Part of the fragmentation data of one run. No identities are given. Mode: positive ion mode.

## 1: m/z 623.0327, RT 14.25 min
248.9809 → 1612
287.9492 → 1987
289.9426 → 1961
291.9403 → 2478
311.9459 → 1652
329.9583 → 1535
331.9523 → 1936
351.9576 → 1677
393.9689 → 4721
413.9753 → 2465
455.9887 → 3354
457.9828 → 1974
475.9943 → 3561
477.9898 → 7288
540.0051 → 8258
541.0056 → 1754
558.0184 → 5585
623.0303 → 10000

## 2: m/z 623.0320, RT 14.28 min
247.9333 → 951
289.9436 → 1329
290.9287 → 1203
309.9469 → 1242
331.9527 → 1921
351.9558 → 1445
352.9419 → 951
393.9682 → 3007
395.9708 → 1048
413.9780 → 1999
415.9760 → 1785
455.9842 → 2230
457.9826 → 1115
475.9962 → 3347
477.9890 → 2678
540.0054 → 7189
558.0177 → 2784
623.0330 → 10000

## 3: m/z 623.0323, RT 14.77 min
269.9353 → 1242
287.9494 → 1117
289.9438 → 2663
291.9407 → 966
331.9541 → 2678
351.9608 → 1706
352.9478 → 1421
393.9699 → 3625
413.9766 → 2892
415.9744 → 2130
455.9874 → 2798
457.9805 → 1468
475.9940 → 4209
477.9881 → 3469
540.0059 → 9019
541.0061 → 1452
558.0174 → 3014
623.0319 → 10000

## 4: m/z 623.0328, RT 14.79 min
186.9641 → 1026
269.9363 → 957
287.9448 → 1071
289.9432 → 988
331.9531 → 1628
351.9603 → 1485
393.9717 → 3486
395.9668 → 977
413.9776 → 2243
415.9747 → 1479
455.9887 → 2519
457.9861 → 967
475.9938 → 3186
477.9899 → 4190
540.0073 → 8748
541.0101 → 1270
558.0187 → 3274
623.0306 → 10000

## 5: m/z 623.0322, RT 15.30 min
125.9917 → 998
245.9360 → 881
289.9447 → 1556
291.9390 → 1081
331.9517 → 2388
351.9635 → 2416
393.9689 → 3139
394.9717 → 909
395.9648 → 1473
413.9771 → 2602
415.9716 → 2596
455.9882 → 3050
475.9952 → 4027
477.9907 → 5260
540.0052 → 8721
541.0048 → 1046
558.0168 → 3725
623.0311 → 10000

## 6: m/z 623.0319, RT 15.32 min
269.9368 → 1987
287.9474 → 1386
289.9441 → 1045
291.9378 → 966
331.9557 → 1714
349.9643 → 1319
351.9598 → 2182
393.9702 → 4284
413.9768 → 1623
415.9679 → 2036
455.9871 → 2000
475.9944 → 3161
477.9861 → 5135
540.0057 → 7699
541.0074 → 1173
558.0150 → 2376
559.0256 → 1064
623.0314 → 10000

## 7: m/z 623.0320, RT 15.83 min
125.9883 → 1093
269.9364 → 2493
287.9459 → 1170
309.9524 → 1662
331.9509 → 2677
351.9641 → 2068
393.9704 → 3703
413.9781 → 3034
415.9719 → 2042
455.9865 → 3144
457.9825 → 1255
475.9929 → 3703
477.9890 → 5078
494.0062 → 1170
540.0067 → 8071
541.0088 → 1831
558.0145 → 5593
623.0333 → 10000

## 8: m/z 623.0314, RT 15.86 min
289.9441 → 1994
331.9551 → 1776
349.9631 → 1467
351.9574 → 2077
353.9574 → 1505
373.9620 → 1610
393.9703 → 3439
411.9825 → 933
413.9774 → 2942
415.9715 → 2264
455.9848 → 2197
457.9825 → 1738
475.9905 → 2769
476.9977 → 1174
477.9894 → 3340
540.0069 → 7855
558.0163 → 4861
623.0302 → 10000

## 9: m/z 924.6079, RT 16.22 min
162.0752 → 805
589.5182 → 1433
790.0006 → 515
922.0090 → 10000
922.5982 → 1084
923.0136 → 2561

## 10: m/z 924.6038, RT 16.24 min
162.0771 → 823
565.9670 → 388
589.5221 → 1216
789.9885 → 470
922.0114 → 10000
922.5891 → 1807
923.0100 → 3232

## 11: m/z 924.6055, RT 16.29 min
162.0747 → 1580
325.2727 → 673
589.5184 → 1697
590.5223 → 724
760.4778 → 509
789.9955 → 601
922.0107 → 10000
922.6038 → 2043
923.0118 → 3931
924.6135 → 509

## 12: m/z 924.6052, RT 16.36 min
162.0756 → 1997
339.2846 → 462
589.5151 → 2078
590.5197 → 906
677.9812 → 641
789.9905 → 604
922.0105 → 10000
922.6041 → 2078
923.0111 → 3254

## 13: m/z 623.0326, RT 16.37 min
274.9286 → 1046
289.9439 → 1190
290.9291 → 922
331.9536 → 2413
349.9627 → 955
351.9611 → 1178
353.9555 → 1060
373.9657 → 1066
393.9705 → 2616
413.9770 → 1295
415.9727 → 1550
455.9868 → 3270
475.9960 → 2485
477.9922 → 4325
540.0077 → 9035
541.0099 → 1001
558.0173 → 3655
623.0303 → 10000

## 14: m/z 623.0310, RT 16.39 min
269.9360 → 1292
287.9469 → 1103
331.9546 → 2213
351.9638 → 1738
393.9731 → 3786
395.9669 → 1813
413.9789 → 3091
415.9710 → 1171
455.9882 → 4141
457.9868 → 1254
475.9933 → 4307
476.9939 → 1201
477.9891 → 4614
478.9824 → 1156
540.0059 → 9664
541.0073 → 1534
558.0146 → 3786
623.0317 → 10000

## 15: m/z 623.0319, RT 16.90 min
125.9924 → 1229
269.9398 → 1570
274.9338 → 1435
289.9455 → 1857
290.9313 → 1902
331.9514 → 2799
351.9596 → 1202
393.9717 → 4530
413.9743 → 2843
415.9737 → 1301
455.9869 → 3435
457.9808 → 2243
475.9954 → 3499
477.9899 → 3768
540.0058 → 6583
541.0115 → 1328
558.0172 → 4693
623.0330 → 10000

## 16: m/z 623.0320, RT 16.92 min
125.9913 → 1483
269.9371 → 1933
274.9330 → 1620
289.9378 → 1295
290.9261 → 1400
311.9515 → 2016
331.9526 → 3699
333.9470 → 1776
351.9572 → 1641
393.9706 → 5097
413.9766 → 2988
415.9726 → 1661
455.9856 → 5338
475.9948 → 4137
477.9908 → 4764
540.0067 → 8935
558.0148 → 4701
623.0319 → 10000

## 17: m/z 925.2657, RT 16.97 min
355.0683 → 643
359.0305 → 552
371.1009 → 1159
590.5214 → 517
789.9979 → 768
922.0087 → 10000
922.5995 → 643
923.0124 → 3289
923.5992 → 587

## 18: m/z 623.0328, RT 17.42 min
245.9374 → 956
269.9373 → 1024
289.9453 → 1323
290.9300 → 1173
331.9540 → 1804
351.9599 → 1342
373.9676 → 1255
393.9709 → 3273
413.9794 → 1953
415.9712 → 1886
455.9886 → 2008
457.9829 → 1070
475.9947 → 2361
477.9903 → 3883
540.0066 → 8110
541.0096 → 1251
558.0180 → 3104
623.0325 → 10000

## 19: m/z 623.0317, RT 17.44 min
287.9476 → 1210
289.9434 → 1185
291.9373 → 1023
331.9531 → 2264
351.9599 → 1425
352.9400 → 900
393.9717 → 4481
395.9654 → 1311
413.9762 → 2251
415.9738 → 2714
455.9861 → 3060
457.9843 → 931
475.9958 → 2749
477.9890 → 4087
540.0058 → 10000
541.0065 → 1512
558.0164 → 3165
623.0326 → 8409

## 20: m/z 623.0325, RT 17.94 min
289.9439 → 1497
290.9270 → 1819
292.9284 → 938
329.9578 → 950
331.9522 → 2490
351.9607 → 1198
352.9452 → 1493
393.9693 → 4157
413.9755 → 2857
414.9637 → 938
415.9722 → 2543
455.9877 → 4935
475.9933 → 2703
477.9902 → 3504
540.0060 → 10000
541.0064 → 1394
558.0192 → 4067
623.0323 → 9765

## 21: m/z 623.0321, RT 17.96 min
269.9367 → 1271
287.9491 → 938
289.9439 → 1387
290.9276 → 1697
331.9547 → 2130
351.9598 → 1451
373.9634 → 934
393.9729 → 3895
413.9769 → 2044
415.9725 → 1607
455.9873 → 2597
457.9835 → 1170
475.9934 → 3755
477.9912 → 4679
540.0072 → 9012
541.0070 → 1215
558.0169 → 4198
623.0333 → 10000

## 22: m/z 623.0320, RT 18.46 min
125.9903 → 1079
269.9354 → 1153
289.9441 → 1696
331.9551 → 1661
333.9499 → 1901
351.9592 → 2087
393.9710 → 4309
411.9810 → 1131
413.9781 → 1575
415.9736 → 1535
455.9875 → 3405
457.9809 → 1349
475.9927 → 3718
477.9907 → 3963
540.0064 → 9408
541.0101 → 1422
558.0175 → 4755
623.0308 → 10000

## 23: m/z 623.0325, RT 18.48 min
269.9371 → 1080
287.9480 → 1093
289.9435 → 1497
291.9397 → 1030
311.9466 → 1113
329.9579 → 1009
331.9546 → 1877
351.9601 → 1564
353.9541 → 1117
393.9698 → 4299
413.9770 → 2102
415.9716 → 1272
455.9887 → 2660
475.9926 → 2839
477.9880 → 4840
540.0049 → 10000
558.0184 → 3210
623.0304 → 9290

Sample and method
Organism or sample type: Pseudomonas aeruginosa
Mass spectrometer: maXis
Health: cystic fibrosis lung isolate
Medium: LB
Material: bacterial culture
Strain: PAO1
Project: MicrobialIsolates CFlungs
Repository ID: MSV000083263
